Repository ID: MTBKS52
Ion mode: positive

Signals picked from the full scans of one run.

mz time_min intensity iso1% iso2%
139.966 0.08 1.1e1 - -
156.962 0.08 8.1e0 - -
186.957 0.09 2.3e1 - -
143.960 0.10 2.1e1 - -
111.025 0.10 9.8e0 - -
102.094 0.11 2.1e1 - -
135.942 0.16 1.3e1 - -
142.966 0.18 1.6e1 - -
185.984 0.19 9.6e0 - -
112.956 0.19 1.8e1 - -
115.962 0.19 8.7e0 - -
118.945 0.26 1.7e1 - -
142.961 0.26 1.6e1 - -
139.972 0.27 1.5e1 - -
258.892 0.30 1.4e1 - -
107.950 0.31 1.1e1 - -
135.946 0.32 1.8e1 - -
130.968 0.33 4.2e1 - -
154.999 0.35 1.9e1 - -
114.967 0.35 9.9e0 - -
140.997 0.38 8.7e0 - -
111.974 0.40 8.1e0 - -
115.961 0.40 7.7e0 - -
186.961 0.41 2.6e1 - -
155.008 0.42 1.6e1 - -
107.953 0.42 1.1e1 - -
128.953 0.51 2.9e1 - -
145.930 0.51 2.1e1 - -
114.972 0.51 1.3e1 - -
182.964 0.51 7.9e0 - -
102.091 0.52 2.2e1 - -
186.955 0.54 1.9e1 - -
139.969 0.55 1.7e1 - -
154.999 0.57 1.9e1 - -
163.942 0.57 1.0e1 - -
262.855 0.57 8.1e0 - -
135.946 0.58 1.9e1 - -
102.090 0.58 1.8e1 - -
195.911 0.58 7.1e0 - -
118.944 0.62 1.7e1 - -
160.973 0.63 7.1e0 - -
241.883 0.64 7.1e0 - -
128.953 0.65 2.6e1 - -
107.952 0.66 1.4e1 - -
185.987 0.66 1.2e1 - -
112.112 0.66 9.4e0 - -
146.166 0.68 5.4e1 - -
100.026 0.70 4.8e1 - -
445.830 0.70 4.1e1 - -
242.001 0.70 2.4e1 - -
297.941 0.70 1.9e1 - -
172.064 0.70 1.2e1 - -
105.006 0.71 3.7e1 - -
245.023 0.71 3.7e1 - -
443.877 0.71 2.7e1 - -
327.896 0.71 2.7e1 - -
481.849 0.71 2.6e1 - -
110.265 0.71 2.4e1 - -
153.033 0.71 1.7e1 - -
171.067 0.71 1.6e1 - -
102.024 0.71 8.1e0 - -
300.901 0.72 3.8e1 - -
147.052 0.72 2.8e1 - -
116.987 0.72 2.8e1 - -
476.776 0.72 8.1e0 - -
215.913 0.73 3.6e1 - -
244.874 0.73 2.9e1 - -
226.997 0.73 2.2e1 - -
152.043 0.74 2.3e1 - -
149.955 0.74 2.2e1 - -
680.700 0.77 5.1e1 - -
1218.444 0.77 3.5e1 - -
1024.532 0.78 3.5e1 - -
1088.457 0.79 4.8e1 - -
936.555 0.79 4.7e1 - -
1272.403 0.79 4.3e1 - -
450.754 0.79 4.0e1 - -
1444.328 0.79 4.0e1 - -
1160.445 0.79 5.5e1 - -
1080.485 0.79 5.2e1 - -
210.883 0.79 4.9e1 - -
1157.460 0.79 3.5e1 - -
957.530 0.79 3.4e1 - -
1141.487 0.79 2.7e1 - -
196.879 0.82 3.6e1 - -
133.062 0.83 5.4e1 - -
322.976 0.85 1.1e1 - -
120.067 0.85 5.5e1 - -
247.058 0.85 2.7e1 - -
130.966 0.86 1.4e1 - -
127.040 0.87 5.0e1 - -
252.979 0.87 2.1e1 - -
202.954 0.88 1.8e1 - -
161.093 0.92 4.1e1 - -
265.019 0.93 3.9e1 - -
204.088 0.93 2.1e1 - -
120.067 0.93 1.6e1 - -
1408.439 0.94 5.2e1 - -
109.029 0.94 4.8e1 - -
696.729 0.94 3.3e1 - -
187.110 0.94 3.0e1 - -
112.050 0.95 3.3e1 - -
189.042 0.95 2.3e1 - -
836.133 0.96 5.1e1 - -
136.062 0.96 3.9e1 - -
526.162 0.96 3.2e1 - -
367.110 0.96 3.1e1 - -
709.213 0.96 1.7e1 - -
837.142 0.96 5.5e1 - -
673.186 0.96 4.0e1 - -
106.050 0.96 1.5e1 - -
133.061 0.96 1.5e1 - -
275.997 0.97 5.3e1 - -
859.134 0.97 3.9e1 - -
337.088 0.97 3.6e1 - -
264.021 0.97 2.5e1 - -
531.069 0.98 3.9e1 - -
361.934 0.98 8.1e0 - -
499.116 0.99 3.0e1 - -
530.057 0.99 1.9e1 - -
105.114 0.99 1.0e1 - -
912.040 0.99 9.6e0 - -
495.026 1.00 4.2e1 - -
126.969 1.00 9.1e0 - -
673.169 1.01 1.5e1 - -
174.893 1.01 1.9e1 - -
315.920 1.01 1.3e1 - -
138.056 1.03 1.6e1 - -
189.043 1.03 1.3e1 - -
286.917 1.03 1.2e1 - -
305.131 1.03 9.1e0 - -
157.013 1.04 2.7e1 - -
210.936 1.04 1.9e1 - -
143.039 1.05 1.2e1 - -
384.085 1.06 1.4e1 - -
265.019 1.06 1.3e1 - -
215.039 1.06 8.2e0 - -
304.158 1.07 9.7e0 - -
104.070 1.07 7.1e0 - -
383.077 1.07 4.7e1 - -
543.127 1.08 2.3e1 - -
333.958 1.09 1.2e1 - -
184.073 1.09 7.1e0 - -
129.018 1.10 1.1e1 - -
127.042 1.11 1.6e1 - -
189.036 1.11 1.5e1 - -
348.077 1.12 3.6e1 - -
101.023 1.12 9.2e0 - -
363.003 1.12 2.9e1 - -
205.952 1.13 3.6e1 - -
102.090 1.13 2.0e1 - -
286.919 1.13 1.7e1 - -
105.113 1.15 7.5e0 - -
325.045 1.17 3.7e1 - -
127.037 1.18 1.6e1 - -
210.936 1.18 8.7e0 - -
133.060 1.18 7.1e0 - -
241.978 1.20 7.8e0 - -
145.967 1.21 1.4e1 - -
332.982 1.21 7.1e0 - -
128.953 1.22 2.6e1 8 -
158.961 1.22 2.4e1 - -
143.959 1.22 1.4e1 - -
140.990 1.22 8.1e0 - -
130.970 1.23 1.8e1 - -
113.965 1.23 3.3e1 - -
104.110 1.24 4.7e1 - -
277.108 1.24 2.1e1 - -
101.025 1.24 1.0e1 - -
152.058 1.26 3.5e1 - -
128.958 1.26 1.9e1 - -
127.041 1.28 1.4e1 - -
275.999 1.29 2.5e1 - -
101.020 1.29 1.9e1 - -
128.033 1.29 7.1e0 - -
308.094 1.29 3.4e1 - -
130.090 1.29 3.4e1 - -
219.118 1.29 1.8e1 - -
115.042 1.29 1.5e1 - -
459.205 1.29 7.1e0 - -
136.063 1.30 4.5e1 17 -
114.973 1.30 1.1e1 - -
205.967 1.31 7.1e0 - -
161.095 1.32 2.6e1 - -
124.042 1.32 2.5e1 - -
114.967 1.34 1.1e1 - -
242.995 1.34 5.0e1 - -
125.022 1.35 1.5e1 - -
281.971 1.36 7.1e0 - -
129.018 1.37 9.3e0 - -
189.038 1.37 8.1e0 - -
229.158 1.40 8.1e0 - -
115.037 1.40 7.7e0 - -
158.961 1.40 2.5e1 - -
286.968 1.40 9.7e0 - -
102.093 1.41 2.2e1 - -
263.018 1.41 1.5e1 - -
269.967 1.42 1.7e1 - -
152.058 1.42 1.1e1 - -
348.072 1.43 3.5e1 - -
